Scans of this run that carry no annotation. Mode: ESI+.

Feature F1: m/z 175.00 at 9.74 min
**High (30-100%)** 51.0233; 65.0387; 79.0590; 89.0446; 91.0594; 93.0741; 105.0711; 118.0651; 130.0651; 132.0807

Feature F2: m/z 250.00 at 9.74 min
**High (30-100%)** 53.0389; 59.0606; 65.0387; 77.0409; 79.0590; 91.0594; 95.0534; 107.0868; 115.0543; 128.0620

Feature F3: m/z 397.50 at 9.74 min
**High (30-100%)** 59.0606; 89.0658; 133.0859; 177.1121
**Mid (5-30%)** 91.0594; 134.0892; 371.2274; 393.2092
**Low (0-5%)** 90.0682; 221.1384

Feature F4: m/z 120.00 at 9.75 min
**High (30-100%)** 79.0590; 91.0594; 116.0494
**Mid (5-30%)** 55.0545; 60.0446; 65.0387; 67.0543; 81.0646; 81.0772; 110.0600

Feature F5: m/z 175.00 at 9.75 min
**High (30-100%)** 51.0233; 65.0387; 79.0590; 89.0446; 91.0593; 93.0741; 105.0710; 118.0650; 130.0651; 132.0807

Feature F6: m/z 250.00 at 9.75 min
**High (30-100%)** 53.0389; 59.0606; 65.0387; 77.0409; 79.0590; 89.0446; 91.0594; 95.0534; 115.0542; 128.0620

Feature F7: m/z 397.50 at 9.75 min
**High (30-100%)** 59.0606; 89.0657; 133.0859; 177.1121
**Mid (5-30%)** 91.0594; 134.0892; 371.2274; 393.2091
**Low (0-5%)** 90.0682; 221.1384

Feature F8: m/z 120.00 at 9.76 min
**High (30-100%)** 55.0545; 60.0446; 65.0387; 79.0590; 91.0594; 116.0494
**Mid (5-30%)** 51.0233; 53.0389; 67.0543; 110.0600

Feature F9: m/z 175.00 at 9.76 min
**High (30-100%)** 51.0233; 65.0387; 79.0590; 89.0446; 91.0594; 93.0741; 105.0711; 118.0650; 130.0651; 132.0807

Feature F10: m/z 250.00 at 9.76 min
**High (30-100%)** 53.0389; 59.0494; 59.0606; 65.0387; 77.0409; 79.0590; 91.0594; 95.0534; 115.0542; 128.0620

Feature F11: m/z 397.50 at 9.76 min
**High (30-100%)** 59.0606; 89.0658; 133.0859; 177.1121
**Mid (5-30%)** 79.0590; 87.0500; 91.0594; 134.0892; 371.2274; 393.2093

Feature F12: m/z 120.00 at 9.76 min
**High (30-100%)** 60.0446; 65.0387; 79.0590; 91.0594; 116.0494
**Mid (5-30%)** 51.0233; 55.0545; 67.0543; 81.0646; 110.0600

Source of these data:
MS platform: Q Exactive HF-X
Study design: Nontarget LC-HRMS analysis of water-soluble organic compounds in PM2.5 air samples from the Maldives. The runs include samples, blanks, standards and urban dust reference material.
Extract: water (water-soluble organic compounds)
Run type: standard
Material: urban dust reference material
Dataset: MCOH LC-Orbitrap HRMS ESI+ WSOC Dataset
